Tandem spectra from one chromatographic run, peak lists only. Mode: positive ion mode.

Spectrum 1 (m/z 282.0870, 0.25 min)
mz_array = [127.038,131.019,143.019,147.041,155.019,161.029,173.029,183.049,185.030,193.062,194.070,203.040,223.067,241.075]
intensity_array = [27,23,59,24,52,70,100,23,48,27,28,42,47,30]

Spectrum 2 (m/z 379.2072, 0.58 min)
mz_array = [150.092,151.095,155.027,191.039,198.113,200.043,203.053,216.122,217.127,293.145,295.164,297.141,341.175,343.193]
intensity_array = [37,8,8,10,20,12,100,51,6,9,32,9,7,7]

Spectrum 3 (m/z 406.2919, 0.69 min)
mz_array = [156.138,157.141,198.112,216.123,225.194,227.212,228.216,234.134,242.098,245.099,248.096,370.262,404.151,406.288]
intensity_array = [100,11,10,69,10,39,8,16,10,15,5,8,23,12]

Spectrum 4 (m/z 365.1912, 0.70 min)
mz_array = [122.061,132.103,152.072,158.995,178.050,185.041,188.087,195.018,203.018,203.052,205.065,281.148,304.090,329.168]
intensity_array = [7,7,7,8,6,63,15,7,8,100,6,22,6,9]

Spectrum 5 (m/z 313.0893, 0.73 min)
mz_array = [105.034,149.057,150.027,151.033,180.086,185.041,285.090,313.090]
intensity_array = [3,2,4,10,2,11,5,100]

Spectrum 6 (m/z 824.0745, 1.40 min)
mz_array = [200.239,203.053,204.055,644.010,645.012]
intensity_array = [10,100,11,33,5]

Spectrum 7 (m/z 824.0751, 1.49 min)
mz_array = [200.237,203.053,204.055,644.008,645.017]
intensity_array = [14,100,5,47,6]

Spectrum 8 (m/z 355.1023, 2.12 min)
mz_array = [117.036,135.042,145.027,146.032,159.102,163.038,164.043]
intensity_array = [4,15,12,2,3,100,7]

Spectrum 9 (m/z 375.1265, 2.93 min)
mz_array = [156.077,177.053,195.060,199.095,241.101,375.126]
intensity_array = [5,11,6,18,6,100]

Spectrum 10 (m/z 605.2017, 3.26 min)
mz_array = [105.069,122.027,130.050,133.063,134.069,161.060,162.065,193.086,194.089,234.045,251.070,252.073,443.152]
intensity_array = [3,9,4,13,2,100,12,77,9,4,32,5,4]

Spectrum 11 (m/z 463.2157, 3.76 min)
mz_array = [303.050,304.052,463.214]
intensity_array = [100,12,21]

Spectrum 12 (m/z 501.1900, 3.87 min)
mz_array = [84.045,121.065,122.027,130.049,149.060,150.061,163.039,177.054,188.037,191.141,209.154,234.042,251.068,252.073]
intensity_array = [14,10,57,24,75,12,40,30,21,16,21,28,100,15]

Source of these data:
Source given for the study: food fermentation metagenome
MS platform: maXis
Preparation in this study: Standard ethanol extraction; C18 reversed-phase UHPLC, Bruker maXis Impact QTOF, positive polarity LC-MS/MS.
Sample: extract: ethanol; food category: Fruit_or_vegetable_smoothie_mixtures_probiotic; method: C18 RP-UHPLC, positive polarity, maXis Impact; material: probiotic super smoothie
Data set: GFOP - Food - Plate18 fermentedLQ
Tags: Global FoodOmics, GFOP, food, fermented, liquid, beverage
MassIVE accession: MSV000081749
